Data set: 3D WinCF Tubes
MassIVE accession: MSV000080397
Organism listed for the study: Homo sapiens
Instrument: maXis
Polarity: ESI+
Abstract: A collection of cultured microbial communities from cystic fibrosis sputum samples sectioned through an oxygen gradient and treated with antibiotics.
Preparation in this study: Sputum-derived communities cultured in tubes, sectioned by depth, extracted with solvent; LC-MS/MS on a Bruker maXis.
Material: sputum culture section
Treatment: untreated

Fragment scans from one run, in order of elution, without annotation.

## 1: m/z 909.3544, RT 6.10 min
# Big peaks (over 50%)
437.194
# Mid-size peaks (10 to 50%)
438.193,491.129,495.154,497.148,499.166
# Small peaks (up to 10%)
137.054,234.143,275.118,364.702,373.439,436.817,437.270,438.264,439.199,453.148,471.163,489.142,490.139,490.179,492.139,500.221

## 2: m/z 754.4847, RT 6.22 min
# Big peaks (over 50%)
437.190
# Mid-size peaks (10 to 50%)
101.068,107.911,110.072,123.942,294.953,297.135,313.184,316.136,337.275,356.177,367.254,397.866,415.192,438.196,438.260,453.170,574.896,601.034,610.344,670.024,720.791

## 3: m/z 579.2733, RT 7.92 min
# Big peaks (over 50%)
579.274
# Mid-size peaks (10 to 50%)
119.087,125.000,130.041,161.060,191.019,245.016,246.194,269.124,311.061,437.299,449.244,505.253,542.021,562.261,576.408
# Small peaks (up to 10%)
208.000,324.909,414.019,439.409,491.342,565.436

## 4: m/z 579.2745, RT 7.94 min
# Big peaks (over 50%)
579.271
# Mid-size peaks (10 to 50%)
257.985,542.067,562.277,577.421
# Small peaks (up to 10%)
135.004,135.067,173.099,184.073,193.157,211.090,211.162,233.162,239.986,256.197,266.126,343.134,357.232,402.276,433.968,464.215,561.257

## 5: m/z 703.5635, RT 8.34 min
# Big peaks (over 50%)
184.072
# Mid-size peaks (10 to 50%)
337.285,339.285,340.287
# Small peaks (up to 10%)
109.102,111.080,140.066,146.943,155.000,174.995,194.050,229.160,279.267,308.293,353.265,360.256,362.834,364.258,364.312,449.320,517.268,583.239

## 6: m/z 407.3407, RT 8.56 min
# Big peaks (over 50%)
407.341
# Mid-size peaks (10 to 50%)
184.071,264.265
# Small peaks (up to 10%)
95.082,108.085,109.095,123.076,136.079,159.116,182.083,183.110,184.879,195.100,196.090,203.174,209.108,218.002,266.178,337.220,341.134,366.321,397.185

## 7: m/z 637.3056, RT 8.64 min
# Big peaks (over 50%)
337.024,581.242
# Mid-size peaks (10 to 50%)
197.038,198.086,338.029,393.085,469.123,525.176,526.185,581.368,582.246,637.306
# Small peaks (up to 10%)
117.086,189.168,190.017,253.246,278.343,295.832,337.111,404.220,471.131,513.355

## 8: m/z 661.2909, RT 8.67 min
# Big peaks (over 50%)
659.289
# Mid-size peaks (10 to 50%)
661.300
# Small peaks (up to 10%)
81.064,155.184,163.037,208.895,271.226,345.045,380.294,384.336,399.066,416.746,521.461,545.405,558.355,581.853,584.243,591.400,594.697,637.966,657.904,659.541

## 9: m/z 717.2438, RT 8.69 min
# Big peaks (over 50%)
184.073
# Mid-size peaks (10 to 50%)
80.944,133.085,308.304,339.296,340.298,659.286
# Small peaks (up to 10%)
102.064,104.109,129.053,219.172,320.816,367.270,373.290,421.214,425.861,428.696,574.487,581.076,590.922,660.357,717.241

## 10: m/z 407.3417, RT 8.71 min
# Big peaks (over 50%)
407.343
# Mid-size peaks (10 to 50%)
135.005,149.066,182.083,184.071,361.849
# Small peaks (up to 10%)
81.055,121.073,124.998,126.004,149.023,163.113,184.109,185.014,194.061,237.133,264.269,291.220,311.305,328.077,405.288,405.324

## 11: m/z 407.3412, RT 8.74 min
# Big peaks (over 50%)
407.342
# Mid-size peaks (10 to 50%)
98.987,104.108,182.082,183.098,184.070,262.250,264.265,326.304,333.246
# Small peaks (up to 10%)
119.101,120.086,124.994,185.206,195.085,196.090,249.116,265.274,266.278,278.339,302.218,370.319

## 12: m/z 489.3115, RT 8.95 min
# Big peaks (over 50%)
489.311
# Mid-size peaks (10 to 50%)
87.017,101.074,234.085,418.061
# Small peaks (up to 10%)
98.079,126.970,133.102,145.098,148.095,164.928,165.091,167.102,184.890,202.062,237.100,275.977,282.060,341.310,447.316,454.348,487.345

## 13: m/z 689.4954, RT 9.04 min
# Big peaks (over 50%)
184.072,689.497
# Mid-size peaks (10 to 50%)
68.948,81.067,95.086,108.079,111.012,117.056,171.971,275.198,328.226,335.208,337.198,351.227,353.235,354.231,409.254,456.189,547.473,686.453,687.476,687.535

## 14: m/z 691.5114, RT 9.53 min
# Big peaks (over 50%)
691.512
# Mid-size peaks (10 to 50%)
69.948,119.047,122.866,123.116,124.083,165.130,168.039,182.011,184.073,195.001,206.097,227.133,282.288,339.293,340.330,341.288,353.233,440.318,496.414,626.459,689.510

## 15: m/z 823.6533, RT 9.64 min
# Big peaks (over 50%)
184.071,423.323
# Mid-size peaks (10 to 50%)
140.068,198.980,206.097,242.190,305.986,311.291,356.256,401.296,423.374,424.328,441.328,466.101,476.358,556.364,639.487,682.421,763.562,764.464,766.576,821.583

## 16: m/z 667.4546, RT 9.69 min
# Big peaks (over 50%)
667.455
# Mid-size peaks (10 to 50%)
87.039,93.067,111.119,115.077,117.085,233.225,253.078,261.229,277.219,278.213,283.261,317.210,337.275,340.781,366.154,523.471,524.472,621.385,664.473,664.542,665.500

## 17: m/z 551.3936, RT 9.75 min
# Big peaks (over 50%)
264.268
# Mid-size peaks (10 to 50%)
109.117,161.131,169.162,188.071,189.051,191.181,211.090,233.022,238.249,250.309,251.254,252.262,265.274,266.278,278.287,282.280,339.279,345.306,347.156,483.365,551.386

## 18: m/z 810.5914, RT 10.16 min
# Big peaks (over 50%)
184.072
# Mid-size peaks (10 to 50%)
87.038,115.083,117.091,175.128,184.101,207.998,233.179,242.140,264.270,302.707,347.025,361.278,375.983,407.287,639.494,681.329,692.667,724.980,754.488,808.577,810.588

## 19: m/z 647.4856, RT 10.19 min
# Big peaks (over 50%)
647.483
# Mid-size peaks (10 to 50%)
110.070,115.070,121.099,147.018,147.930,159.113,164.918,170.039,227.115,250.246,257.002,266.742,293.212,333.207,335.220,391.237,392.229,453.370,591.506,645.463,645.538

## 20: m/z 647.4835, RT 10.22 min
# Big peaks (over 50%)
647.483
# Mid-size peaks (10 to 50%)
135.120,171.101,216.900,314.275,335.220,391.251,633.578,644.454,644.510,645.465
# Small peaks (up to 10%)
87.052,111.119,191.181,195.103,227.127,290.220,393.268,497.259,513.296,632.537,645.659

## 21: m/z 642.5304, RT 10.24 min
# Big peaks (over 50%)
227.128
# Mid-size peaks (10 to 50%)
99.080,107.081,137.126,161.133,162.128,166.083,181.141,189.174,228.127,239.241,275.167,277.221,283.264,313.273,351.244,352.251,389.226,559.582,590.488,639.483,640.522

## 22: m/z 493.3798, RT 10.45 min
# Big peaks (over 50%)
405.328,433.322,451.332
# Mid-size peaks (10 to 50%)
95.067,123.034,133.090,233.077,236.880,253.079,271.946,298.983,307.111,309.111,365.165,404.385,405.421,406.328,421.247,434.325,452.335,478.509,490.401

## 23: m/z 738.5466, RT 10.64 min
# Big peaks (over 50%)
738.548
# Mid-size peaks (10 to 50%)
184.076
# Small peaks (up to 10%)
81.040,86.096,87.041,144.015,164.005,177.113,186.080,226.223,240.842,268.267,327.285,337.965,399.283,537.259,575.493,579.887,613.584,615.491,682.456,735.481

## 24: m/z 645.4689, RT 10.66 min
# Big peaks (over 50%)
645.468
# Mid-size peaks (10 to 50%)
97.103,99.113,101.072,107.081,111.117,133.062,177.112,256.813,263.260,309.190,313.267,314.274,315.238,320.067,338.268,458.398,467.358,468.375,643.455,643.520,643.579

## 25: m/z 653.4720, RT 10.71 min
# Big peaks (over 50%)
653.469
# Mid-size peaks (10 to 50%)
101.064,103.034,109.096,147.120,155.107,161.126,163.145,164.020,190.020,219.134,243.205,249.254,251.014,264.266,282.278,305.284,315.175,317.209,327.299,337.282,615.500

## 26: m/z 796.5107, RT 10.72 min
# Big peaks (over 50%)
738.552
# Mid-size peaks (10 to 50%)
165.078,195.000,206.894,227.193,293.205,412.003,439.226,462.926,466.217,520.406,521.399,667.486,668.513,669.480,672.281,734.465,739.554,740.569,741.507,741.545,794.585

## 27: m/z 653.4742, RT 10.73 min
# Big peaks (over 50%)
653.473
# Mid-size peaks (10 to 50%)
96.085,245.228,262.307,317.210,335.258
# Small peaks (up to 10%)
159.081,161.133,168.127,252.159,264.279,309.100,337.271,338.284,353.276,501.334,513.248,520.465,539.326,542.929,597.500,637.303

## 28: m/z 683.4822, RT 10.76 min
# Big peaks (over 50%)
615.498,616.507
# Mid-size peaks (10 to 50%)
90.973,129.057,133.082,164.005,280.229,296.988,297.201,311.214,359.188,399.295,434.995,495.258,495.311,502.469,519.440,523.448,613.446,617.505,680.513
# Small peaks (up to 10%)
341.304

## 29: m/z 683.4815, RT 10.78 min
# Big peaks (over 50%)
615.496
# Mid-size peaks (10 to 50%)
90.973,120.965,195.126,263.286,289.178,312.305,315.288,319.218,339.287,342.309,365.207,487.285,488.284,507.346,553.339,559.519,609.372,615.674,616.502,617.492,680.474

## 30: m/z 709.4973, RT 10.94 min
# Big peaks (over 50%)
641.512
# Mid-size peaks (10 to 50%)
99.080,101.065,111.113,115.079,164.012,226.263,258.282,282.224,313.266,342.380,353.280,481.828,488.971,510.545,526.834,607.383,642.513,643.508,653.108,706.539,707.505

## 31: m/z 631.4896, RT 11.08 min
# Big peaks (over 50%)
631.493
# Mid-size peaks (10 to 50%)
145.105,161.098,629.470
# Small peaks (up to 10%)
53.924,151.122,189.131,255.227,263.164,275.198,286.999,291.192,318.214,319.232,369.341,372.780,544.885,576.332,628.488,628.536,629.214,629.559

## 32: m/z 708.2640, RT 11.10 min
# Big peaks (over 50%)
667.238
# Mid-size peaks (10 to 50%)
90.979,313.168,641.517,642.518,651.216,652.207,665.768,668.237,669.231,670.235,671.247,685.241
# Small peaks (up to 10%)
184.110,339.302,385.105,423.215,433.223,433.472,686.265,687.269,708.274

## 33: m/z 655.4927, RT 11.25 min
# Big peaks (over 50%)
655.489
# Mid-size peaks (10 to 50%)
327.285,335.254,339.297,588.533,591.491
# Small peaks (up to 10%)
93.069,117.086,135.112,149.122,186.192,194.131,227.130,244.202,248.241,264.242,309.341,319.235,338.272,345.240,375.247,589.534

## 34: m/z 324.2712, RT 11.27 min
# Big peaks (over 50%)
324.271
# Mid-size peaks (10 to 50%)
84.093,122.081,151.149,193.135,224.141,238.160
# Small peaks (up to 10%)
100.010,109.071,112.016,131.070,140.052,155.077,165.020,167.010,189.054,214.108,225.945,252.165,258.266,268.176,282.315

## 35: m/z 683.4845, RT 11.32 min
# Big peaks (over 50%)
615.500,616.503
# Mid-size peaks (10 to 50%)
147.061,149.045,167.055,223.072,226.051,239.093,240.095,281.057,285.010,355.068,356.068,359.028,360.030,360.076,361.031,429.091,430.082,617.504,617.558,681.512

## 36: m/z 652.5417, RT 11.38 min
# Big peaks (over 50%)
82.958,277.216,278.213,339.286,615.493,616.504
# Mid-size peaks (10 to 50%)
95.078,125.133,147.114,158.983,175.150,211.041,264.264,267.154,281.252,293.211,308.324,317.215,343.240,351.245,590.480,592.477

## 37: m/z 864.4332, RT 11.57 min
# Big peaks (over 50%)
119.082,864.430
# Mid-size peaks (10 to 50%)
101.054,101.068,112.049,115.074,120.084,146.983,281.144,299.730,304.190,398.210,427.253,428.252,429.247,430.247,431.250,462.950,652.845,678.518,739.021,745.591

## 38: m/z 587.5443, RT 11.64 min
# Big peaks (over 50%)
587.540
# Mid-size peaks (10 to 50%)
146.906,212.151,252.906,373.911,584.437,584.527,585.494
# Small peaks (up to 10%)
123.866,132.103,158.961,184.881,205.190,253.144,273.001,310.309,332.222,348.934,386.035,523.401,561.305,585.510

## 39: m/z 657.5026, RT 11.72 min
# Big peaks (over 50%)
657.506
# Mid-size peaks (10 to 50%)
84.084,90.978,121.094,168.033,210.080,215.800,272.073,276.190,313.277,317.250,319.217,322.255,337.274,339.290,374.242,394.846,420.401,521.484,522.333,601.530,655.485

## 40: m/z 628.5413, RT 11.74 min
# Big peaks (over 50%)
313.274
# Mid-size peaks (10 to 50%)
68.897,81.067,109.098,135.111,147.010,169.115,169.154,183.136,197.013,262.030,297.139,319.222,321.250,353.265,354.258,377.194,429.338,474.313,575.496,591.502,592.500

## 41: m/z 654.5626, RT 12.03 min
# Big peaks (over 50%)
124.077,187.149,261.220,317.210,345.255
# Mid-size peaks (10 to 50%)
122.118,131.086,133.095,149.132,151.146,153.124,167.143,201.165,241.155,249.244,265.254,284.911,285.267,320.107,339.285,341.306,353.268

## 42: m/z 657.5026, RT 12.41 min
# Big peaks (over 50%)
657.504
# Mid-size peaks (10 to 50%)
317.207,373.232,587.458
# Small peaks (up to 10%)
83.082,85.097,109.098,135.102,150.136,179.182,199.024,205.994,212.157,268.123,273.117,286.103,318.206,319.218,321.231,341.302,617.558,626.721

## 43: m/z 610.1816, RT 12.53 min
# Big peaks (over 50%)
355.068
# Mid-size peaks (10 to 50%)
149.042,167.052,222.080,223.081,239.097,240.097,266.997,267.998,281.050,282.318,285.010,287.003,299.060,345.980,356.072,400.987,401.981,415.042,416.032,490.057,565.324

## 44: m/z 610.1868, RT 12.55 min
# Big peaks (over 50%)
285.010,355.072
# Mid-size peaks (10 to 50%)
147.066,149.044,151.039,167.059,221.084,239.095,240.097,266.999,281.051,282.313,287.010,299.064,300.065,301.065,356.072,357.069,400.987,416.036,421.001,489.056

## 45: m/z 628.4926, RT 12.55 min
# Big peaks (over 50%)
560.505,561.503
# Mid-size peaks (10 to 50%)
90.972,146.011,161.013,177.167,191.031,213.142,227.120,230.165,237.117,298.984,340.362,354.175,370.043,405.223,439.242,468.317,542.502,560.581,563.500,576.498

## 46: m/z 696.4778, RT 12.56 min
# Big peaks (over 50%)
560.506
# Mid-size peaks (10 to 50%)
87.045,231.161,247.110,247.154,561.504,562.523,692.475
# Small peaks (up to 10%)
101.073,117.091,120.988,158.016,241.212,247.761,311.301,332.081,434.895,550.052,561.627,632.519,674.654,676.985

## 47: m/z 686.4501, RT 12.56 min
# Big peaks (over 50%)
560.509,561.506
# Mid-size peaks (10 to 50%)
96.086,131.090,134.084,148.043,150.103,158.130,203.142,233.039,255.232,336.362,373.231,399.271,445.371,450.462,487.279,544.666,560.662,561.590,668.539,684.570

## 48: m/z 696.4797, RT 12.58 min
# Big peaks (over 50%)
560.506
# Mid-size peaks (10 to 50%)
561.508,562.515
# Small peaks (up to 10%)
107.966,120.052,131.088,148.096,203.125,218.924,264.287,277.226,309.295,310.331,337.278,344.265,429.280,454.399,563.505,569.391,590.217,633.520,650.454

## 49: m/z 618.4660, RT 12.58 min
# Big peaks (over 50%)
560.506
# Mid-size peaks (10 to 50%)
239.096,254.281,285.052,300.279,301.072,311.301,328.109,331.198,334.982,357.078,394.318,398.323,538.607,560.626,561.502,563.501,570.364,594.212,595.119,615.575,616.509

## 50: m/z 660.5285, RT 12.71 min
# Big peaks (over 50%)
660.521
# Mid-size peaks (10 to 50%)
77.036,89.057,107.961,126.096,133.097,175.129,188.948,252.270,253.272,264.271,311.173,317.211,319.230,375.244,483.212,495.264,559.412,583.528,644.586,657.494,658.516

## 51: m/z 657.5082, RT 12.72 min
# Big peaks (over 50%)
123.092,133.083,169.120,171.112,175.127,179.100,191.060,223.172,317.212,337.268,339.293,341.297,342.318,374.240,428.915,513.370,545.345,586.523,620.525,653.382,655.595,657.509

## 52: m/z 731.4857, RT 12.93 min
# Big peaks (over 50%)
686.435,687.437
# Mid-size peaks (10 to 50%)
49.919,135.113,143.089,148.036,162.040,184.072,223.148,247.978,384.363,423.365,563.542,592.494,613.506,661.533,663.479,663.513,665.523,667.534,668.516,688.442

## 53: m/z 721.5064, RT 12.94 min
# Big peaks (over 50%)
685.432
# Mid-size peaks (10 to 50%)
495.261,551.326,663.456,664.468
# Small peaks (up to 10%)
101.064,222.887,226.954,291.220,313.188,320.894,385.127,461.025,543.016,596.467,603.532,608.389,661.521,663.701,686.438,719.458,719.552

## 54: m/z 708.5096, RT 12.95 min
# Big peaks (over 50%)
551.328,607.392,663.454
# Mid-size peaks (10 to 50%)
495.265,496.266,552.329,553.336,607.259,608.398,609.398,639.501,664.455
# Small peaks (up to 10%)
120.963,162.050,273.219,439.196,440.204,497.269,582.442,591.491,607.770,639.543

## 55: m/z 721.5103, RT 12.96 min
# Big peaks (over 50%)
685.437
# Mid-size peaks (10 to 50%)
495.273,607.390,663.451
# Small peaks (up to 10%)
87.044,97.066,104.103,148.931,184.068,256.745,262.994,361.745,468.992,551.336,561.519,588.525,591.500,593.493,604.581,609.393,651.546,686.426

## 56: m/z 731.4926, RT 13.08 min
# Big peaks (over 50%)
686.439,687.442
# Mid-size peaks (10 to 50%)
118.088,135.003,157.116,184.074,232.895,306.927,313.970,321.254,337.277,447.002,572.008,590.483,608.383,661.551,668.513,686.528,686.584,688.444,689.443,728.469
